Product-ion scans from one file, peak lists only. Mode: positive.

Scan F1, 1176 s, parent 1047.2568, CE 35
916.426 24
988.471 22
993.233 29
993.484 41
993.733 31
1024.996 39
1025.246 79
1025.496 100
1025.747 83
1025.996 64

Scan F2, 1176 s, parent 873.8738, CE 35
379.201 49
835.429 100
835.930 82
836.429 39
847.855 34
848.055 42
851.458 64
851.657 85
851.857 56
852.057 35

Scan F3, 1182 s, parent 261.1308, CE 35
120.080 53
216.138 22
217.105 19
233.106 26
233.164 50
237.908 100
243.101 74
243.138 12
251.117 11
255.919 86

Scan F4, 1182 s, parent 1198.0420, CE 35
457.265 5
471.183 2
926.404 2
927.442 5
995.410 3
1013.421 100
1014.423 53
1015.425 12
1126.505 13
1127.507 7

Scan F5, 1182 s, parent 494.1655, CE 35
203.070 37
204.073 4
221.080 5
318.133 7
379.102 100
380.105 11

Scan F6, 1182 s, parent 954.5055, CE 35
858.200 57
858.450 53
858.701 37
874.786 63
875.120 91
875.454 63
912.482 68
912.815 100
913.148 77
913.482 42

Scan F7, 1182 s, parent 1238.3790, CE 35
366.140 32
657.236 100
658.239 27
1085.713 59
1085.912 93
1086.112 95
1086.312 78
1086.511 40
1126.931 12
1191.749 11

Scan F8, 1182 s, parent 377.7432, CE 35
133.085 42
147.100 56
177.111 47
199.124 55
221.137 100
243.151 58
265.164 32
309.190 18
355.730 23
369.230 75

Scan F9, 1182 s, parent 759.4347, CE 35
759.434 100

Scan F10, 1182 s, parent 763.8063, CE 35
678.357 21
702.621 23
712.883 27
713.133 41
713.384 32
730.642 65
730.893 100
731.142 88
731.393 51
731.645 22

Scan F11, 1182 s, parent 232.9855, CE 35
121.101 4
135.117 4
149.132 3
153.029 100
154.032 5
173.133 3
214.108 4
215.107 3
215.143 12
215.179 14

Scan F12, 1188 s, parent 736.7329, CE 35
647.213 13
649.188 29
677.223 24
718.722 41
719.219 44
719.719 25
721.727 16
727.727 100
728.226 58
728.726 13

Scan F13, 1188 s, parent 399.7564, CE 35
133.085 44
147.100 57
177.111 50
199.124 50
221.137 100
243.150 55
265.164 30
351.660 29
377.743 35
391.243 94

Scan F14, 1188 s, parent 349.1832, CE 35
182.081 28
191.106 8
291.120 28
291.157 7
305.157 12
325.871 12
331.152 52
331.189 42
332.154 13
349.183 100

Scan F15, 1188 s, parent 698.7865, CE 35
324.155 33
610.746 43
611.246 32
645.257 32
645.754 34
654.262 100
654.763 73
680.775 31
681.271 47
681.769 25

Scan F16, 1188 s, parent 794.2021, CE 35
656.592 31
684.613 30
684.863 48
685.114 40
712.884 61
713.134 100
713.384 88
713.634 52
730.893 45
731.144 38

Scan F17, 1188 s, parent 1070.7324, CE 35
1023.042 21
1025.712 53
1025.878 85
1026.043 100
1026.208 92
1026.374 66
1026.540 38
1037.715 27
1037.881 30
1038.048 29

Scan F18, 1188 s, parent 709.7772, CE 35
324.155 47
550.227 30
621.736 48
622.237 30
656.247 43
656.744 52
665.252 100
665.753 68
692.260 45
700.770 56

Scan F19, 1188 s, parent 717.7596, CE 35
469.663 26
629.719 19
673.235 29
673.732 33
674.232 16
682.240 100
682.742 57
683.243 17
708.754 30
709.248 42

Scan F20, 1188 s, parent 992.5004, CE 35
874.791 46
875.123 69
875.456 49
912.485 43
912.818 67
913.151 51
950.181 61
950.512 100
950.845 78
951.178 43

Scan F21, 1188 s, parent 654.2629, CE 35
382.172 39
439.197 46
497.198 49
568.239 33
602.235 35
610.745 100
611.246 77
636.744 45
637.242 34
640.265 23

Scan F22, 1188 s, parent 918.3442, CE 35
879.322 48
879.465 85
879.607 100
879.750 84
879.893 59
880.036 37
889.612 40
889.755 47
889.898 40
890.041 30

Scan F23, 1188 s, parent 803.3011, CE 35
769.539 47
769.664 80
769.788 100
769.913 83
770.037 63
770.162 37
778.542 54
778.667 69
778.792 61
778.916 41

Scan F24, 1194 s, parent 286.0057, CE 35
201.054 15
243.113 100
244.117 17
244.979 29
262.016 34
262.990 38
267.112 54
267.995 16
268.116 16
286.005 58

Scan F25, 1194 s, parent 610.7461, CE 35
268.129 15
313.154 15
344.119 28
382.172 57
480.172 15
497.198 93
537.707 19
576.204 52
593.231 64
594.215 100

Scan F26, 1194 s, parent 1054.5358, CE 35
797.950 46
798.451 47
798.953 20
852.372 100
853.375 42
939.509 27
940.010 32
940.511 17
959.530 42
960.533 20

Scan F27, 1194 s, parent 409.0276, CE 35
221.013 17
239.024 34
300.970 23
318.981 9
329.071 100
330.072 11
347.081 8
349.990 22
385.930 19
403.941 5

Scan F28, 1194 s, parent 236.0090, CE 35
104.070 8
171.120 1
176.972 1
179.107 6
194.938 1
207.054 1
208.014 1
213.923 7
217.999 15
236.009 100

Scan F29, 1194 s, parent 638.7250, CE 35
482.651 17
491.657 11
505.164 11
542.188 19
556.186 20
556.682 18
565.191 100
565.692 47
629.720 13
630.214 24

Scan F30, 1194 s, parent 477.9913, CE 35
321.100 2
436.964 17
450.202 2
454.975 96
455.978 11
460.186 3
472.986 100
473.989 11
477.991 13

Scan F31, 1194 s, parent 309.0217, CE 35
267.995 68
268.998 4
273.185 10
286.005 100
287.009 7
290.185 5
291.158 6
291.195 44
304.016 27
309.021 11

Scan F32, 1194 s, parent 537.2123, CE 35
382.172 3
463.678 20
464.178 7
514.209 6
514.703 13
515.203 5
523.214 100
523.715 45
524.216 9
528.206 3

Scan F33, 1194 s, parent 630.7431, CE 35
313.154 53
499.218 40
521.200 60
534.203 100
534.704 54
548.201 71
548.700 39
613.227 47
621.735 56
622.230 60

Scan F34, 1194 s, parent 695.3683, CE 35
641.844 69
642.095 100
642.345 64
642.596 33
662.109 30
662.359 39
662.610 29
669.107 38
669.358 52
669.609 44

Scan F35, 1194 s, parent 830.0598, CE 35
806.563 13
806.689 45
806.813 82
806.937 100
807.059 92
807.182 69
807.305 44
807.431 26
807.556 14
807.682 6

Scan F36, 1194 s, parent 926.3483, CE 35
497.199 35
594.216 26
611.242 44
642.201 30
722.275 33
723.260 28
740.285 100
891.313 62
892.302 38
909.324 33

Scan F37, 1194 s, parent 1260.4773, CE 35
734.273 20
762.268 20
764.287 83
863.315 23
891.310 40
1067.405 25
1113.410 100
1114.413 23
1242.469 18
1243.454 63

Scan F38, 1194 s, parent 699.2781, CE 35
324.155 34
528.245 19
611.239 29
645.749 34
646.248 24
654.754 100
655.256 51
657.287 23
681.268 33
681.764 34

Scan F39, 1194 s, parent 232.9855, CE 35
153.029 100
154.032 3
215.108 2

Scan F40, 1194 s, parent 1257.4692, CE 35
740.285 45
869.329 31
909.324 19
926.349 51
927.352 21
1045.423 23
1073.417 100
1074.418 56
1075.421 20
1238.495 20

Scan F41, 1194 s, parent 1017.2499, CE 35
569.234 55
570.236 15
765.357 100
766.357 40
767.360 10
836.394 37
837.396 16
907.432 15
908.433 7
972.496 6

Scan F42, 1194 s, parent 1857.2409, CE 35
740.285 26
869.326 15
926.349 21
1073.417 100
1074.420 52
1075.419 15
1221.479 16
1238.496 77
1239.499 55
1240.502 18

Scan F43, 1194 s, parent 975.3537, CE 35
921.640 12
921.784 43
921.926 82
922.067 100
922.209 95
922.350 69
922.492 48
922.635 26
922.779 13
950.080 9

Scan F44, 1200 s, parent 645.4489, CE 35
215.102 37
521.975 65
522.310 50
589.717 66
589.917 81
590.119 100
590.319 36
634.242 33
634.345 51
636.845 32

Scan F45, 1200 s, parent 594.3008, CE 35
231.097 82
232.100 7
367.233 92
368.237 15
395.228 100
396.232 20
549.303 7
563.282 33
564.285 9
576.328 9

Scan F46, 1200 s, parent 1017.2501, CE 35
569.233 43
570.236 11
765.354 100
766.356 40
767.359 9
836.391 39
837.393 17
907.429 17
908.431 8
972.492 8

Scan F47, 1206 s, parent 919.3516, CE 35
888.912 54
889.055 82
889.198 100
889.341 89
889.484 66
889.627 44
894.499 78
894.700 94
894.899 86
895.099 56

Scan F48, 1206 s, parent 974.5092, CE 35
947.656 9
947.799 29
947.941 60
948.083 100
948.223 96
948.364 64
948.506 42
948.649 23
948.793 12
948.935 5

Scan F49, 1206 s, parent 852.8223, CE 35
829.323 10
829.448 33
829.574 80
829.698 100
829.821 97
829.945 75
830.070 50
830.195 29
830.321 15
830.446 7

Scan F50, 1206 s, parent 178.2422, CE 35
137.082 100
138.066 2
155.975 2
161.082 5

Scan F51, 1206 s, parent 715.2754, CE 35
521.975 28
522.308 24
602.314 12
639.357 12
691.710 28
691.821 33
691.931 36
692.041 12
697.388 100
698.390 25

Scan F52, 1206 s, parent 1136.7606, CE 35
1105.440 11
1105.606 54
1105.771 100
1105.934 96
1106.093 63
1106.252 45
1106.256 6
1106.414 37
1106.582 24
1106.751 10

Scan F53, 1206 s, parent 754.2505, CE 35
535.280 79
535.782 45
546.306 44
546.640 41
584.000 55
584.335 55
693.627 67
693.878 100
694.129 92
694.379 56

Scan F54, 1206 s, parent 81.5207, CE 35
54.034 3
56.965 20
70.013 22
79.018 100

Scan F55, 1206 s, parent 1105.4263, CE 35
1096.427 54
1098.431 69
1098.598 82
1098.765 71
1098.931 63
1102.935 70
1103.100 87
1103.265 100
1103.432 88
1103.599 76

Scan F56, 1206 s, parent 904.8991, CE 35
832.489 19
862.086 18
863.737 50
863.987 98
864.237 100
864.487 69
864.738 38
875.497 58
875.998 52
876.500 28

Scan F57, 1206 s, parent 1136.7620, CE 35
1105.433 11
1105.599 43
1105.764 79
1105.929 100
1106.093 95
1106.257 75
1106.422 48
1106.589 26
1106.756 11
1106.924 4

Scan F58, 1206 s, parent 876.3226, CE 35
829.325 13
829.451 42
829.575 81
829.699 100
829.822 94
829.946 72
830.070 48
830.195 27
830.321 14
830.446 6

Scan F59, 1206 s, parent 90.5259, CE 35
56.965 4
60.044 6
70.013 4
72.081 100
73.084 3
77.013 4
79.018 26
87.004 9
88.023 86

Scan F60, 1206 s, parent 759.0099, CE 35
610.358 39
716.191 53
716.391 100
716.590 96
716.792 66
716.992 37
723.994 37
724.195 37
736.204 35
741.601 39
